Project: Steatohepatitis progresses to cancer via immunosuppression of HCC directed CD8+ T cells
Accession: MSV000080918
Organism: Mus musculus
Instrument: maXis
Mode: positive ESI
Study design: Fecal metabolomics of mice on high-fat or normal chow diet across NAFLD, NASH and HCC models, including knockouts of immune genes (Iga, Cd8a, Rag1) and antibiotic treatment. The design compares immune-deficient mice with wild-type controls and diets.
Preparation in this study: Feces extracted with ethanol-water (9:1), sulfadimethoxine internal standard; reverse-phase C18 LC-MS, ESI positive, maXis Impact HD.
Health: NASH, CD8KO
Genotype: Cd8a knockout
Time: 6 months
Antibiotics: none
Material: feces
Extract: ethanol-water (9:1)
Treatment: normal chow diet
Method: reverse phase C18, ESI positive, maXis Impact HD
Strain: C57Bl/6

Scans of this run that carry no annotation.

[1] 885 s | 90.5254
87.0036 100
88.0227 24
79.0160 14
88.0030 13
89.0033 6
82.9631 4
77.9957 4
85.9846 3
86.9404 3

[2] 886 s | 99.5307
87.0037 100
88.0026 93
96.0085 64
97.0079 64
88.0225 52
98.0070 26
90.9481 18
79.9967 17
78.9973 15
97.0273 15
86.9824 13
79.0148 10
88.9967 8

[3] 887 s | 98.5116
87.0032 100
97.0091 43
96.0092 34
77.9487 12
90.9473 11
86.0057 10
78.9976 10
83.0470 6
88.0247 6

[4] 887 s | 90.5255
87.0026 100
88.0045 18
88.0233 15
77.9970 12
79.0161 5
87.0552 3

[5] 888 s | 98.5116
87.0029 100
96.0085 60
97.0098 19
88.0035 17
89.0016 7
86.0037 6
90.9464 5

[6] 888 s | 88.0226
86.0051 100
77.9991 41
83.0160 31
77.9884 28
82.9934 27
77.0004 22

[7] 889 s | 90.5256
87.0033 100
77.9963 9
88.0033 6
88.0236 5
78.9987 4

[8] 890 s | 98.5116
96.0095 100
87.0036 92
77.9967 12
97.0086 10
86.0062 9
90.9486 6
87.9688 5

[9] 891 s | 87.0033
84.0145 100
87.0040 30
82.0006 21
79.0177 19

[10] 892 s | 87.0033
84.0149 100
85.0056 24
75.0016 22
87.0032 18
84.0415 12

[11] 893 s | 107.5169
93.0192 100
86.0054 81
95.0103 34
84.0140 34
105.0285 12
87.0018 9
76.9968 8
98.0066 8
77.9983 6
100.9909 6
95.0573 5
96.0268 5

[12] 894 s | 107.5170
93.0200 100
84.0143 56
86.0059 44
105.0297 32
75.0083 25
87.0032 11
95.0352 9
89.9877 8
96.0219 7
77.9976 6
76.9948 6
89.9620 6
102.0241 5
94.1076 4
104.8561 3

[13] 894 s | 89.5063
87.0031 100
77.9982 9
86.0058 6

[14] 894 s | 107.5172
93.0194 100
86.0050 30
105.0300 10
84.0129 10
97.9518 9
102.0256 8
95.0106 7
100.9956 6
103.1263 5
75.0106 5
82.9799 5
98.0163 5
96.0104 5
76.9989 4
94.0202 4
90.9412 3

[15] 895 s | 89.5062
87.0035 100
77.9973 14
86.0057 9

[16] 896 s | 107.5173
93.0197 100
86.0062 50
84.0135 44
75.0078 34
85.9816 16
96.0100 16
80.0047 13
98.0119 11
82.9761 11
105.0322 11
95.0116 10
104.0139 10
85.9476 10
105.0150 10
104.0353 9
102.9313 4

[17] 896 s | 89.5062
87.0031 100
77.9982 14
86.0061 12

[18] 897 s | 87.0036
87.0033 100
77.9991 14
84.9593 13
84.0121 3
81.9985 3
77.0011 3
82.9968 1

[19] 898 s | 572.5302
526.5076 100
527.0051 26
247.9337 10
527.9871 10
483.6863 9
311.8562 7
344.1134 7
362.0737 7
537.5130 6
565.9671 6
537.0013 5
543.5120 5
438.2980 5
441.9946 5
475.9753 5
544.0135 5
337.2065 5
453.9469 5

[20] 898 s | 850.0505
807.9926 100
850.0430 43
675.9936 35
451.9496 23
543.9648 18
227.9234 18
471.9608 15
808.9509 14
583.0485 13
317.9413 12
668.8938 12
447.7234 11
616.0309 11
445.9669 10
454.2982 10
638.2411 10
655.9775 10
695.9867 10

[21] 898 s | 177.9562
131.0022 100
149.0114 59
167.0237 36
112.9923 15
84.9595 14
135.9428 14
154.9354 13
98.9765 12
95.9734 12
137.0127 11
118.9613 10
132.9846 10
164.9873 10
95.0864 10
130.8914 9
126.0212 9
128.9395 9
131.9780 9

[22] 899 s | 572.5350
526.5049 100
527.0100 29
539.5028 13
543.4978 11
188.0022 11
572.5327 9
535.5074 8
543.9966 6
164.9872 6
527.5145 6
146.9721 5
442.5107 5
394.8351 5
549.5045 5
547.9871 5
337.2132 4
525.1746 4
223.0553 4

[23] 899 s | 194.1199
164.9853 100
148.9894 12
107.0490 12
150.9909 11
155.9753 10
90.9464 9
92.8989 7
90.9041 7
173.9836 7
186.9353 6
192.1418 6
188.9196 6
174.9879 5
170.9783 5
179.9714 5
141.0246 5
100.9675 5
116.9554 5

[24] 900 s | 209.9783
84.9594 100
143.9983 47
125.9866 36
162.0010 21
204.9808 18
90.9408 18
135.0226 14
166.9861 14
180.9809 14
95.0856 13
182.9214 13
206.9494 13
140.0660 12
156.9985 12
105.0342 12
119.0459 12
145.9705 12
168.0234 12

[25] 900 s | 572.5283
526.5082 100
527.0096 30
337.2019 11
527.5069 11
534.6474 8
359.9519 8
542.5134 8
543.4982 8
534.5283 7
247.9348 7
324.8253 7
343.8928 7
394.8957 6
523.4498 6
303.0280 6
454.9253 6
172.9932 5
296.8139 5

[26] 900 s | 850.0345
807.9983 100
675.9831 24
319.9340 22
563.9600 17
444.7668 15
543.9481 15
245.9339 14
809.0071 14
155.9806 12
613.6259 12
693.9883 12
411.9030 12
544.9383 12
583.9702 11
743.4995 11
431.9524 11
561.4849 11
676.9904 11

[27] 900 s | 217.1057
217.1064 100
131.0009 43
177.0109 42
209.9833 40
132.9588 33
150.9722 32
191.9707 30
173.9762 25
173.9645 23
149.0111 15
113.9476 15
184.1289 15
211.0241 15
167.9751 14
200.9871 14
202.8966 14
77.0352 14
215.0919 14

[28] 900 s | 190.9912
164.9856 100
121.9675 38
148.9905 32
144.9590 27
130.9988 23
116.9636 22
136.9670 22
123.9687 21
122.9810 20
149.9651 20
134.9734 17
144.9916 16
186.9326 16
165.9622 15
151.9705 14
173.9229 13
156.0558 13
147.0769 12
